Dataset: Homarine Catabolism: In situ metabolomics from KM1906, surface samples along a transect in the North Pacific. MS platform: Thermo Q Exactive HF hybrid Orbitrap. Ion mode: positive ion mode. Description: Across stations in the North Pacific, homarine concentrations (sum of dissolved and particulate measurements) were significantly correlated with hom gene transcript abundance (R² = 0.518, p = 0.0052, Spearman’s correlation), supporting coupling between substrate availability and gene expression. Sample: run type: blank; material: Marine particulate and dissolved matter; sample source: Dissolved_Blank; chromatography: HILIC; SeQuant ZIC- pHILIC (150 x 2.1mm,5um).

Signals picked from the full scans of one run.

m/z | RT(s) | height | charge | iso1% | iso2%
121.101 | 1013 | 1.7e4 | - | - | -
447.347 | 1013 | 1.6e4 | - | - | -
150.091 | 1013 | 1.6e4 | - | - | -
97.040 | 1014 | 7.1e4 | - | - | -
120.056 | 1014 | 6.1e4 | - | - | -
85.051 | 1014 | 5.8e4 | - | - | -
77.039 | 1014 | 5.5e4 | - | - | -
69.045 | 1014 | 5.1e4 | - | - | -
123.055 | 1014 | 4.1e4 | - | - | -
137.057 | 1014 | 3.9e4 | - | - | -
113.046 | 1014 | 3.6e4 | - | - | -
159.022 | 1014 | 3.5e4 | - | - | -
107.061 | 1014 | 2.8e4 | - | - | -
213.279 | 1014 | 2.3e4 | - | - | -
108.045 | 1014 | 2.3e4 | - | - | -
136.062 | 1014 | 2.1e4 | - | - | -
105.070 | 1014 | 2.1e4 | - | - | -
108.056 | 1014 | 1.7e4 | - | - | -
214.984 | 1014 | 1.6e4 | - | - | -
120.081 | 1014 | 1.5e4 | - | - | -
100.051 | 1014 | 1.5e4 | - | - | -
242.907 | 1014 | 1.5e4 | - | - | -
199.054 | 1015 | 3.2e4 | - | - | -
261.143 | 1015 | 2.2e4 | - | - | -
364.867 | 1015 | 1.5e4 | - | - | -
369.135 | 1015 | 1.5e4 | - | - | -
86.097 | 1016 | 2.5e4 | - | - | -
106.065 | 1016 | 2.1e4 | - | - | -
228.105 | 1017 | 1.7e4 | - | - | -
85.077 | 1018 | 4.5e4 | - | - | -
159.065 | 1018 | 2.0e4 | - | - | -
379.902 | 1018 | 1.5e4 | - | - | -
384.403 | 1018 | 1.5e4 | - | - | -
213.077 | 1019 | 2.0e4 | - | - | -
416.373 | 1019 | 1.5e4 | - | - | -
147.080 | 1021 | 1.5e4 | - | - | -
423.869 | 1021 | 1.5e4 | - | - | -
295.973 | 1022 | 1.9e4 | - | - | -
383.876 | 1022 | 1.8e4 | - | - | -
135.067 | 1022 | 1.7e4 | - | - | -
124.040 | 1022 | 1.6e4 | - | - | -
121.029 | 1022 | 1.5e4 | - | - | -
289.248 | 1022 | 1.4e4 | - | - | -
280.162 | 1022 | 1.8e4 | - | - | -
202.144 | 1022 | 1.6e4 | - | - | -
120.972 | 1023 | 2.4e4 | - | - | -
178.123 | 1023 | 1.9e4 | - | - | -
159.149 | 1023 | 1.8e4 | - | - | -
165.091 | 1023 | 1.6e4 | - | - | -
517.904 | 1023 | 1.6e4 | - | - | -
334.090 | 1024 | 1.9e4 | - | - | -
506.853 | 1024 | 1.5e4 | - | - | -
77.039 | 1025 | 4.0e4 | - | - | -
232.114 | 1025 | 1.9e4 | - | - | -
93.022 | 1026 | 5.4e4 | - | - | -
164.107 | 1026 | 1.6e4 | - | - | -
280.900 | 1026 | 1.6e4 | - | - | -
321.914 | 1027 | 2.9e4 | - | - | -
107.061 | 1027 | 1.6e4 | - | - | -
172.133 | 1027 | 1.5e4 | - | - | -
421.873 | 1028 | 1.7e4 | - | - | -
315.920 | 1029 | 1.7e4 | - | - | -
212.212 | 1029 | 1.5e4 | - | - | -
122.006 | 1030 | 3.6e4 | - | - | -
250.051 | 1031 | 3.1e4 | - | - | -
78.956 | 1031 | 3.0e4 | - | - | -
123.081 | 1031 | 2.0e4 | - | - | -
156.077 | 1031 | 1.6e4 | - | - | -
139.075 | 1032 | 1.9e4 | - | - | -
168.946 | 1033 | 7.3e4 | - | - | -
119.062 | 1033 | 1.6e4 | - | - | -
195.122 | 1034 | 1.5e4 | - | - | -
138.091 | 1034 | 1.5e4 | - | - | -
369.135 | 1036 | 1.6e4 | - | - | -
678.827 | 1037 | 1.6e4 | - | - | -
183.138 | 1037 | 1.5e4 | - | - | -
422.869 | 1038 | 5.1e4 | - | - | -
220.925 | 1038 | 4.6e4 | - | - | -
300.885 | 1038 | 3.9e4 | - | - | -
335.978 | 1038 | 2.0e4 | - | - | -
506.853 | 1038 | 1.6e4 | - | - | -
356.880 | 1039 | 3.3e4 | - | - | -
482.837 | 1039 | 2.5e4 | - | - | -
381.880 | 1039 | 2.1e4 | - | - | -
338.870 | 1039 | 1.9e4 | - | - | -
296.918 | 1039 | 1.6e4 | - | - | -
404.859 | 1040 | 1.9e4 | - | - | -
217.950 | 1040 | 1.7e4 | - | - | -
416.862 | 1040 | 1.6e4 | - | - | -
139.050 | 1042 | 1.5e4 | - | - | -
370.982 | 1042 | 1.5e4 | - | - | -
96.958 | 1043 | 5.9e4 | - | - | -
556.842 | 1043 | 1.8e4 | - | - | -
261.121 | 1043 | 1.7e4 | - | - | -
229.199 | 1043 | 1.6e4 | - | - | -
275.928 | 1043 | 1.6e4 | - | - | -
117.066 | 1043 | 1.5e4 | - | - | -
399.891 | 1044 | 6.5e4 | - | - | -
125.107 | 1044 | 1.5e4 | - | - | -
164.930 | 1045 | 4.2e4 | - | - | -
242.907 | 1045 | 1.9e4 | - | - | -
416.373 | 1045 | 1.9e4 | - | - | -
169.086 | 1045 | 1.7e4 | - | - | -
480.861 | 1045 | 1.6e4 | - | - | -
208.127 | 1045 | 1.5e4 | - | - | -
142.948 | 1047 | 5.3e4 | - | - | -
202.933 | 1047 | 1.5e4 | - | - | -
107.967 | 1047 | 1.4e4 | - | - | -
216.159 | 1048 | 1.6e4 | - | - | -
166.064 | 1048 | 1.5e4 | - | - | -
234.918 | 1049 | 5.6e4 | - | - | -
240.918 | 1049 | 3.4e4 | - | - | -
136.950 | 1049 | 3.4e4 | - | - | -
166.050 | 1049 | 1.7e4 | - | - | -
230.916 | 1049 | 1.6e4 | - | - | -
144.927 | 1050 | 8.3e4 | - | - | -
375.938 | 1050 | 2.7e4 | - | - | -
186.952 | 1050 | 2.6e4 | - | - | -
200.968 | 1050 | 1.9e4 | - | - | -
203.956 | 1051 | 5.2e4 | - | - | -
124.041 | 1051 | 1.7e4 | - | - | -
294.972 | 1051 | 1.7e4 | - | - | -
210.196 | 1051 | 1.5e4 | - | - | -
208.934 | 1052 | 2.4e4 | - | - | -
452.881 | 1052 | 2.3e4 | - | - | -
418.895 | 1052 | 1.6e4 | - | - | -
274.910 | 1052 | 1.9e4 | - | - | -
93.041 | 1052 | 1.8e4 | - | - | -
164.971 | 1052 | 1.7e4 | - | - | -
604.821 | 1052 | 1.7e4 | - | - | -
63.064 | 1053 | 1.6e4 | - | - | -
214.905 | 1054 | 1.7e4 | - | - | -
178.123 | 1054 | 1.7e4 | - | - | -
378.862 | 1054 | 1.6e4 | - | - | -
129.957 | 1054 | 1.5e4 | - | - | -
268.893 | 1055 | 2.8e4 | - | - | -
351.938 | 1055 | 1.6e4 | - | - | -
186.944 | 1056 | 2.7e4 | - | - | -
277.098 | 1058 | 2.1e4 | - | - | -
101.035 | 1060 | 1.8e4 | - | - | -
363.844 | 1061 | 2.5e4 | - | - | -
215.164 | 1061 | 1.9e4 | - | - | -
77.039 | 1063 | 4.2e4 | - | - | -
520.355 | 1063 | 2.9e4 | - | - | -
369.861 | 1063 | 2.0e4 | - | - | -
300.844 | 1064 | 6.2e4 | - | - | -
568.733 | 1064 | 5.4e4 | - | - | -
344.929 | 1064 | 2.7e4 | - | - | -
75.094 | 1064 | 1.8e4 | - | - | -
635.831 | 1064 | 1.6e4 | - | - | -
88.022 | 1064 | 1.5e4 | - | - | -
139.050 | 1065 | 2.0e4 | - | - | -
425.856 | 1065 | 1.8e4 | - | - | -
158.117 | 1065 | 1.8e4 | - | - | -
195.122 | 1065 | 1.5e4 | - | - | -
569.827 | 1066 | 3.2e4 | - | - | -
581.760 | 1066 | 2.5e4 | - | - | -
590.715 | 1066 | 2.1e4 | - | - | -
808.632 | 1066 | 2.0e4 | - | - | -
325.885 | 1066 | 1.7e4 | - | - | -
278.862 | 1066 | 5.7e4 | - | - | -
781.694 | 1066 | 5.5e4 | - | - | -
602.746 | 1066 | 3.8e4 | 1 | 57 | -
592.835 | 1066 | 3.7e4 | - | - | -
322.826 | 1066 | 3.0e4 | - | - | -
786.650 | 1066 | 2.4e4 | - | - | -
535.781 | 1066 | 2.3e4 | - | - | -
521.818 | 1066 | 2.2e4 | - | - | -
624.728 | 1066 | 2.2e4 | - | - | -
579.780 | 1066 | 2.1e4 | - | - | -
462.147 | 1066 | 2.0e4 | - | - | -
337.890 | 1066 | 1.8e4 | - | - | -
385.923 | 1066 | 1.5e4 | - | - | -
360.181 | 1066 | 1.5e4 | - | - | -
289.248 | 1066 | 1.5e4 | - | - | -
754.757 | 1067 | 5.3e4 | - | - | -
547.845 | 1067 | 4.5e4 | - | - | -
341.862 | 1067 | 3.9e4 | - | - | -
298.959 | 1067 | 3.8e4 | - | - | -
195.088 | 1067 | 1.7e4 | - | - | -
101.079 | 1067 | 1.7e4 | - | - | -
591.809 | 1067 | 1.5e4 | - | - | -
103.051 | 1067 | 1.5e4 | - | - | -
502.786 | 1068 | 7.1e4 | - | - | -
285.964 | 1068 | 7.0e4 | - | - | -
803.676 | 1068 | 3.3e4 | - | - | -
516.863 | 1068 | 3.2e4 | - | - | -
60.058 | 1068 | 3.0e4 | - | - | -
366.911 | 1068 | 2.4e4 | - | - | -
531.885 | 1068 | 2.1e4 | - | - | -
517.862 | 1068 | 2.1e4 | - | - | -
227.281 | 1068 | 2.0e4 | - | - | -
302.991 | 1068 | 1.8e4 | - | - | -
356.279 | 1068 | 1.6e4 | - | - | -
382.888 | 1069 | 5.4e4 | - | - | -
793.765 | 1069 | 5.3e4 | - | - | -
542.890 | 1069 | 3.5e4 | - | - | -
788.810 | 1069 | 3.5e4 | - | - | -
562.720 | 1069 | 2.4e4 | - | - | -
495.849 | 1069 | 2.0e4 | - | - | -
526.774 | 1069 | 1.8e4 | - | - | -
400.900 | 1069 | 1.6e4 | - | - | -
255.116 | 1069 | 1.5e4 | - | - | -
362.847 | 1070 | 8.1e4 | - | - | -
771.784 | 1070 | 4.9e4 | - | - | -
597.791 | 1070 | 4.7e4 | - | - | -
798.721 | 1070 | 4.7e4 | - | - | -
357.892 | 1070 | 3.0e4 | - | - | -
352.937 | 1070 | 2.6e4 | - | - | -
759.712 | 1070 | 2.5e4 | - | - | -
258.937 | 1070 | 2.5e4 | - | - | -
576.805 | 1070 | 2.4e4 | - | - | -
420.332 | 1070 | 2.1e4 | - | - | -
574.825 | 1070 | 1.9e4 | - | - | -
174.113 | 1070 | 1.8e4 | - | - | -
423.915 | 1070 | 1.7e4 | - | - | -
229.199 | 1070 | 1.7e4 | - | - | -
140.107 | 1070 | 1.6e4 | - | - | -
82.053 | 1070 | 1.6e4 | - | - | -
227.279 | 1070 | 1.5e4 | - | - | -
319.880 | 1071 | 3.8e4 | - | - | -
258.930 | 1071 | 2.8e4 | - | - | -
540.740 | 1071 | 2.2e4 | - | - | -
522.817 | 1071 | 2.0e4 | - | - | -
381.854 | 1071 | 1.9e4 | - | - | -
150.091 | 1071 | 1.8e4 | - | - | -
328.834 | 1072 | 7.4e4 | - | - | -
124.041 | 1072 | 2.1e4 | - | - | -
490.893 | 1072 | 1.9e4 | - | - | -
81.070 | 1072 | 1.7e4 | - | - | -
123.081 | 1072 | 1.6e4 | - | - | -
72.045 | 1072 | 1.6e4 | - | - | -
439.884 | 1072 | 1.5e4 | - | - | -
480.817 | 1073 | 2.6e4 | - | - | -
340.268 | 1073 | 1.5e4 | - | - | -
403.874 | 1074 | 1.8e4 | - | - | -
286.874 | 1074 | 1.8e4 | - | - | -
170.118 | 1074 | 1.5e4 | - | - | -
562.809 | 1075 | 2.4e4 | - | - | -
105.070 | 1075 | 1.7e4 | - | - | -
130.065 | 1075 | 1.6e4 | - | - | -
584.791 | 1076 | 1.9e4 | - | - | -
230.175 | 1076 | 1.7e4 | - | - | -
100.051 | 1076 | 1.7e4 | - | - | -
662.768 | 1077 | 2.5e4 | - | - | -
640.786 | 1077 | 2.3e4 | - | - | -
232.114 | 1077 | 1.6e4 | - | - | -
384.829 | 1078 | 2.9e4 | - | - | -
139.075 | 1078 | 2.0e4 | - | - | -
86.097 | 1078 | 1.5e4 | - | - | -
144.081 | 1078 | 1.7e4 | - | - | -
108.045 | 1078 | 1.5e4 | - | - | -
249.185 | 1078 | 1.5e4 | - | - | -
84.081 | 1079 | 1.7e4 | - | - | -
213.279 | 1080 | 2.0e4 | - | - | -
214.904 | 1080 | 1.6e4 | - | - | -
136.062 | 1080 | 1.6e4 | - | - | -
261.121 | 1080 | 1.6e4 | - | - | -
143.011 | 1080 | 1.4e4 | - | - | -
334.090 | 1081 | 1.7e4 | - | - | -
209.154 | 1083 | 1.6e4 | - | - | -
475.893 | 1084 | 2.5e4 | - | - | -
289.248 | 1084 | 1.6e4 | - | - | -
469.938 | 1085 | 3.7e4 | 1 | 28 | -
210.196 | 1086 | 1.7e4 | - | - | -
300.928 | 1087 | 2.1e4 | - | - | -
84.058 | 1087 | 1.7e4 | - | - | -
105.070 | 1091 | 1.5e4 | - | - | -
151.097 | 1093 | 1.7e4 | - | - | -
174.112 | 1094 | 1.5e4 | - | - | -
124.040 | 1094 | 1.5e4 | - | - | -
156.102 | 1094 | 1.4e4 | - | - | -
582.839 | 1095 | 1.6e4 | - | - | -
500.891 | 1095 | 1.5e4 | - | - | -
249.185 | 1095 | 1.5e4 | - | - | -
420.832 | 1097 | 2.3e4 | - | - | -
415.876 | 1097 | 1.9e4 | - | - | -
399.846 | 1097 | 1.6e4 | - | - | -
213.279 | 1097 | 1.6e4 | - | - | -
387.912 | 1098 | 2.4e4 | - | - | -
473.897 | 1098 | 1.9e4 | - | - | -
339.903 | 1098 | 1.7e4 | - | - | -
437.859 | 1098 | 1.6e4 | - | - | -
408.800 | 1099 | 4.0e4 | - | - | -
464.796 | 1099 | 2.0e4 | - | - | -
135.067 | 1100 | 1.8e4 | - | - | -
462.855 | 1100 | 1.6e4 | - | - | -
484.836 | 1100 | 1.6e4 | - | - | -
178.986 | 1101 | 3.6e4 | - | - | -
442.814 | 1101 | 2.1e4 | - | - | -
111.039 | 1101 | 1.5e4 | - | - | -
522.873 | 1102 | 1.5e4 | - | - | -
504.861 | 1102 | 1.5e4 | - | - | -
421.873 | 1103 | 1.4e4 | - | - | -
362.929 | 1105 | 2.7e4 | - | - | -
170.118 | 1105 | 1.6e4 | - | - | -
316.188 | 1105 | 1.5e4 | - | - | -
210.196 | 1106 | 1.8e4 | - | - | -
214.905 | 1106 | 1.6e4 | - | - | -
197.017 | 1106 | 1.6e4 | - | - | -
136.112 | 1106 | 1.5e4 | - | - | -
207.018 | 1107 | 2.6e4 | - | - | -
179.064 | 1107 | 1.7e4 | - | - | -
86.097 | 1107 | 1.7e4 | - | - | -
140.143 | 1107 | 1.5e4 | - | - | -
214.984 | 1108 | 2.1e4 | - | - | -
323.910 | 1108 | 1.9e4 | - | - | -
139.988 | 1109 | 3.3e4 | - | - | -
212.936 | 1109 | 1.6e4 | - | - | -
84.045 | 1109 | 1.5e4 | - | - | -
77.039 | 1110 | 4.1e4 | - | - | -
360.906 | 1110 | 1.5e4 | - | - | -
108.056 | 1110 | 1.5e4 | - | - | -
480.861 | 1111 | 1.7e4 | - | - | -
213.077 | 1111 | 1.7e4 | - | - | -
421.873 | 1111 | 1.6e4 | - | - | -
93.041 | 1112 | 1.7e4 | - | - | -
212.212 | 1112 | 1.7e4 | - | - | -
173.081 | 1112 | 1.6e4 | - | - | -
276.921 | 1112 | 1.6e4 | - | - | -
227.280 | 1112 | 1.6e4 | - | - | -
438.843 | 1112 | 1.5e4 | - | - | -
182.027 | 1112 | 1.5e4 | - | - | -
157.086 | 1112 | 1.5e4 | - | - | -
93.045 | 1112 | 1.5e4 | - | - | -
218.984 | 1113 | 1.5e4 | - | - | -
193.002 | 1114 | 2.4e4 | - | - | -
304.937 | 1114 | 1.6e4 | - | - | -
166.050 | 1115 | 1.6e4 | - | - | -
182.165 | 1116 | 2.0e4 | - | - | -
188.948 | 1117 | 1.8e4 | - | - | -
457.879 | 1118 | 2.4e4 | - | - | -
477.869 | 1118 | 1.4e4 | - | - | -
216.159 | 1119 | 1.4e4 | - | - | -
381.880 | 1120 | 1.6e4 | - | - | -
383.877 | 1122 | 1.6e4 | - | - | -
178.123 | 1122 | 1.4e4 | - | - | -
600.850 | 1123 | 1.5e4 | - | - | -
175.119 | 1124 | 3.1e4 | - | - | -
124.041 | 1124 | 1.9e4 | - | - | -
72.045 | 1127 | 1.4e4 | - | - | -
398.913 | 1128 | 2.0e4 | - | - | -
506.852 | 1128 | 1.7e4 | - | - | -
314.886 | 1128 | 1.6e4 | - | - | -
476.891 | 1128 | 1.5e4 | - | - | -
211.169 | 1130 | 1.8e4 | - | - | -
127.087 | 1131 | 1.7e4 | - | - | -
75.094 | 1131 | 1.6e4 | - | - | -
67.042 | 1131 | 1.5e4 | - | - | -
334.090 | 1132 | 1.9e4 | - | - | -
130.065 | 1137 | 1.6e4 | - | - | -
121.101 | 1137 | 1.5e4 | - | - | -
144.081 | 1138 | 1.5e4 | - | - | -
383.877 | 1139 | 1.6e4 | - | - | -
202.144 | 1141 | 1.9e4 | - | - | -
314.886 | 1141 | 1.6e4 | - | - | -
182.027 | 1141 | 1.5e4 | - | - | -
492.324 | 1142 | 1.9e4 | - | - | -
440.906 | 1142 | 1.8e4 | - | - | -
130.958 | 1142 | 1.5e4 | - | - | -
213.279 | 1143 | 2.7e4 | - | - | -
251.985 | 1143 | 1.6e4 | - | - | -
102.067 | 1144 | 2.2e4 | - | - | -
166.064 | 1144 | 1.8e4 | - | - | -
370.982 | 1148 | 1.6e4 | - | - | -
397.915 | 1149 | 3.4e4 | - | - | -
392.960 | 1149 | 3.1e4 | - | - | -
197.017 | 1149 | 1.5e4 | - | - | -
107.967 | 1150 | 2.1e4 | - | - | -
172.116 | 1150 | 1.7e4 | - | - | -
178.123 | 1151 | 1.7e4 | - | - | -
173.081 | 1151 | 1.6e4 | - | - | -
340.268 | 1151 | 1.4e4 | - | - | -
313.983 | 1152 | 3.3e4 | - | - | -
124.041 | 1152 | 2.3e4 | - | - | -
398.913 | 1152 | 2.1e4 | - | - | -
506.853 | 1152 | 1.9e4 | - | - | -
261.121 | 1152 | 1.9e4 | - | - | -
379.901 | 1152 | 1.5e4 | - | - | -
143.011 | 1152 | 1.5e4 | - | - | -
136.950 | 1153 | 4.7e4 | - | - | -
166.050 | 1153 | 1.5e4 | - | - | -
117.103 | 1154 | 2.1e4 | - | - | -
318.939 | 1155 | 4.9e4 | - | - | -
214.905 | 1155 | 2.3e4 | - | - | -
84.045 | 1155 | 1.8e4 | - | - | -
230.140 | 1155 | 1.8e4 | - | - | -
438.843 | 1155 | 1.6e4 | - | - | -
420.332 | 1157 | 1.6e4 | - | - | -
210.196 | 1157 | 1.6e4 | - | - | -
582.838 | 1158 | 1.7e4 | - | - | -
170.118 | 1158 | 1.6e4 | - | - | -
130.065 | 1158 | 1.5e4 | - | - | -
478.865 | 1159 | 5.3e4 | - | - | -
300.928 | 1159 | 2.2e4 | - | - | -
476.891 | 1159 | 1.7e4 | - | - | -
200.128 | 1159 | 1.6e4 | - | - | -
362.929 | 1159 | 1.5e4 | - | - | -
393.958 | 1159 | 1.5e4 | - | - | -
188.948 | 1159 | 1.5e4 | - | - | -
